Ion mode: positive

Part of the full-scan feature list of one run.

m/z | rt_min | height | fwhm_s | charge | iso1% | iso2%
567.565 | 16.24 | 2.1e1 | 4 | - | - | -
652.677 | 16.24 | 2.0e1 | 5 | - | - | -
600.533 | 16.24 | 1.6e1 | 4 | - | - | -
145.984 | 16.24 | 7.1e0 | 4 | - | - | -
548.527 | 16.24 | 2.4e1 | 7 | - | - | -
587.543 | 16.24 | 1.3e1 | 4 | - | - | -
573.514 | 16.24 | 1.1e1 | 2 | - | - | -
111.518 | 16.25 | 2.5e1 | 5 | - | - | -
406.338 | 16.25 | 2.3e1 | 4 | - | - | -
619.606 | 16.25 | 1.9e1 | 4 | - | - | -
628.195 | 16.25 | 1.8e1 | 2 | - | - | -
633.619 | 16.25 | 1.7e1 | 7 | - | - | -
677.680 | 16.25 | 1.3e1 | 6 | - | - | -
582.606 | 16.26 | 3.4e1 | 8 | 1 | 53 | -
141.001 | 16.26 | 3.4e1 | 5 | - | - | -
102.127 | 16.26 | 2.9e1 | 10 | - | - | -
596.602 | 16.26 | 2.7e1 | 3 | - | - | -
646.632 | 16.26 | 2.2e1 | 3 | - | - | -
690.685 | 16.26 | 1.9e1 | 5 | - | - | -
136.027 | 16.26 | 1.5e1 | 7 | - | - | -
642.590 | 16.26 | 1.4e1 | 9 | - | - | -
536.528 | 16.27 | 3.0e1 | 5 | - | - | -
494.818 | 16.27 | 1.3e1 | 4 | - | - | -
718.743 | 16.27 | 8.1e0 | 5 | - | - | -
140.996 | 16.28 | 2.7e1 | 6 | - | - | -
548.522 | 16.28 | 2.3e1 | 3 | - | - | -
102.092 | 16.28 | 1.1e1 | 7 | - | - | -
550.537 | 16.29 | 3.0e1 | 4 | - | - | -
567.553 | 16.29 | 2.1e1 | 6 | - | - | -
630.598 | 16.29 | 1.9e1 | 3 | - | - | -
101.509 | 16.29 | 1.3e1 | 12 | - | - | -
585.507 | 16.29 | 9.1e0 | 5 | - | - | -
355.294 | 16.29 | 8.9e0 | 4 | - | - | -
182.192 | 16.30 | 2.9e1 | 6 | - | - | -
113.018 | 16.30 | 1.8e1 | 10 | - | - | -
554.566 | 16.30 | 3.4e1 | 5 | - | - | -
590.574 | 16.30 | 3.2e1 | 12 | - | - | -
616.583 | 16.30 | 2.6e1 | 12 | - | - | -
595.589 | 16.30 | 2.0e1 | 4 | - | - | -
702.697 | 16.30 | 1.7e1 | 4 | - | - | -
